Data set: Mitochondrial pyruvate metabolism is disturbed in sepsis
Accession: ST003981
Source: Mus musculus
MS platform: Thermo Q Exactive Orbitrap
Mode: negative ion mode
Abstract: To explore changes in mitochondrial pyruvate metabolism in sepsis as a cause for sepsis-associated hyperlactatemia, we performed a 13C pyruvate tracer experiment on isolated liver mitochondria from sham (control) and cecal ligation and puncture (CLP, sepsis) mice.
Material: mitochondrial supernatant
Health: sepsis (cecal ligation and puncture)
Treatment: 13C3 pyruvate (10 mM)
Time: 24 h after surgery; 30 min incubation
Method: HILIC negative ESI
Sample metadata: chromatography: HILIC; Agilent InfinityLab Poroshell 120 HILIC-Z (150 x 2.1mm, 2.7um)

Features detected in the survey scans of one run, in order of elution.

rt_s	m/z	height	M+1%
1720	405.251	3.2e5	-
1721	233.154	3.9e6	15
1721	72.993	4.0e5	-
1721	318.206	3.1e5	-
1722	429.296	1.7e6	22
1722	295.238	7.4e5	-
1722	401.301	6.2e5	-
1722	818.586	4.5e5	-
1722	398.290	1.2e6	24
1722	266.147	1.0e6	-
1722	322.237	9.2e5	-
1722	338.268	6.8e5	-
1722	368.152	4.1e5	-
1722	416.320	3.4e5	-
1723	368.326	5.1e5	-
1723	313.248	3.4e5	-
1723	495.354	3.1e5	-
1724	408.274	5.4e5	-
1724	437.320	4.3e5	-
1724	461.301	3.3e5	-
1725	299.232	3.0e6	-
1725	384.274	9.4e5	26
1725	355.266	3.7e5	-
1725	335.209	3.6e5	-
1726	379.258	7.9e5	-
1726	457.327	5.2e5	-
1726	536.406	3.4e5	-
1726	333.253	3.3e5	-
1726	323.269	3.1e5	-
1727	423.321	1.0e6	-
1727	339.263	4.4e5	-
1727	352.247	3.0e6	23
1727	399.285	2.8e6	-
1727	436.317	1.5e6	-
1727	370.258	1.2e6	20
1727	415.316	1.1e6	-
1727	197.154	1.1e6	-
1727	254.248	6.0e5	-
1727	300.236	4.8e5	-
1727	818.586	4.5e5	-
1727	372.274	3.1e5	-
1729	358.277	3.1e5	-
1730	247.169	5.9e5	-
1730	384.285	5.7e5	-
1730	170.155	3.2e5	-
1730	250.180	3.0e5	-
1730	491.312	3.0e5	-
1730	262.180	1.2e6	-
1730	444.307	1.1e6	-
1730	361.211	5.4e5	-
1730	818.587	4.9e5	-
1730	427.353	3.2e5	-
1731	429.324	1.1e6	-
1731	419.254	6.0e5	-
1731	400.288	5.9e5	-
1731	364.247	4.3e5	-
1731	397.277	3.6e5	-
1731	181.123	3.2e5	-
1732	298.155	1.6e6	-
1732	299.147	4.4e5	-
1733	453.369	8.8e6	27
1733	394.350	1.8e6	14
1734	470.396	3.6e5	-
1735	393.347	7.5e6	-
1735	480.344	4.8e5	-
1736	818.586	5.4e5	-
1736	381.238	3.9e5	-
1736	431.321	3.6e5	-
1737	206.155	4.5e5	-
1737	295.226	1.0e6	-
1737	459.286	3.5e5	-
1738	392.242	9.2e5	-
1738	424.269	3.0e5	-
1738	332.221	7.7e5	-
1738	343.294	5.3e5	-
1738	400.305	5.3e5	-
1739	271.227	2.3e6	18
1739	346.258	9.6e5	-
1740	466.364	4.8e5	-
1740	293.211	3.2e5	-
1741	477.296	3.4e5	-
1742	497.322	4.7e5	-
1742	437.337	1.4e6	25
1742	311.269	1.2e6	-
1742	578.490	6.8e5	38
1742	442.299	4.6e5	-
1742	405.274	4.3e5	-
1742	531.344	3.6e5	-
1743	347.232	5.3e5	-
1743	186.150	3.3e5	-
1744	436.289	3.3e5	-
1745	336.253	1.3e6	-
1745	475.317	7.1e5	-
1745	493.328	5.6e5	-
1746	433.306	2.1e6	27
1746	465.333	1.8e6	28
1746	441.296	1.6e6	-
1746	312.180	3.3e5	-
1746	478.336	3.5e5	-
1747	97.029	3.1e5	-
1747	199.170	2.3e6	13
1747	426.304	2.1e6	-
1747	340.247	9.9e5	-
1747	110.976	8.8e5	-
1748	221.154	1.3e6	-
1748	401.256	1.2e6	19
1748	818.585	6.5e5	-
1748	311.179	3.8e5	-
1748	508.412	3.4e5	-
1749	210.059	3.3e5	-
1749	425.300	8.9e6	-
1749	234.113	9.2e5	-
1749	367.295	5.9e5	-
1750	258.206	5.8e5	-
1750	279.162	4.4e5	-
1750	213.074	4.4e5	-
1751	458.322	3.6e5	-
1751	434.301	3.3e5	-
1751	421.342	3.9e5	-
1751	212.080	3.1e5	-
1752	328.247	5.9e6	20
1752	284.222	5.1e6	17
1752	268.227	1.9e6	-
1752	313.237	4.6e5	-
1753	278.222	8.8e5	-
1754	488.349	7.5e5	29
1754	385.305	1.3e6	22
1754	325.284	5.2e5	-
1754	253.163	3.0e5	-
1755	371.290	8.0e6	22
1755	330.227	1.7e6	-
1755	433.342	3.5e5	-
1756	427.280	3.4e6	23
1756	334.237	1.9e6	-
1756	818.587	7.1e5	-
1756	403.236	4.7e5	-
1756	269.230	3.2e5	-
1757	331.230	3.6e5	-
1757	335.240	4.1e5	-
1758	365.279	2.4e6	23
1758	252.160	2.0e6	-
1758	818.587	7.1e5	-
1758	180.176	3.9e5	-
1759	494.395	4.6e5	-
1759	102.056	3.6e5	-
1760	447.322	7.0e5	-
1760	412.269	1.4e6	-
1760	347.268	3.6e5	-
1761	393.310	4.0e5	-
1761	281.186	3.1e5	-
1761	475.167	3.4e5	-
1761	424.288	3.1e5	-
1762	183.139	5.1e5	-
1762	333.253	3.2e5	-
1762	436.390	5.2e5	-
1762	494.359	3.8e5	-
1763	309.253	4.5e5	-
1763	437.106	4.1e5	-
1763	413.272	3.4e5	-
1764	386.289	4.4e6	22
1764	310.237	3.4e5	-
1764	133.924	3.3e5	-
1764	256.191	3.1e5	-
1764	270.206	1.4e6	18
1764	818.586	8.4e5	-
1764	214.081	3.9e5	-
1765	236.128	3.5e5	-
1765	213.074	4.4e5	-
1765	470.359	3.6e5	-
1766	369.274	4.4e6	24
1766	469.328	7.3e5	-
1766	441.332	7.1e5	-
1766	462.151	5.2e5	-
1766	405.251	3.9e5	-
1766	507.344	3.8e5	-
1767	199.170	2.9e6	-
1767	297.242	1.3e6	21
1767	390.263	3.2e5	-
1768	348.252	3.7e5	-
1768	476.385	3.1e5	-
1769	250.144	4.9e6	17
1769	536.406	6.8e5	35
1769	354.310	4.4e5	-
1769	441.252	9.3e6	22
1769	214.080	3.1e5	-
1770	341.315	3.5e5	-
1770	357.274	4.1e6	22
1770	818.587	8.2e5	-
1770	491.348	6.1e5	-
1770	200.173	3.6e5	-
1771	414.332	6.4e5	-
1772	451.353	7.7e5	-
1772	373.269	4.4e5	-
1772	156.139	3.7e5	-
1772	333.230	3.1e5	-
1772	337.284	1.8e6	21
1772	341.126	1.8e6	-
1772	281.105	4.0e5	-
1772	297.253	3.6e5	-
1772	410.290	3.3e5	-
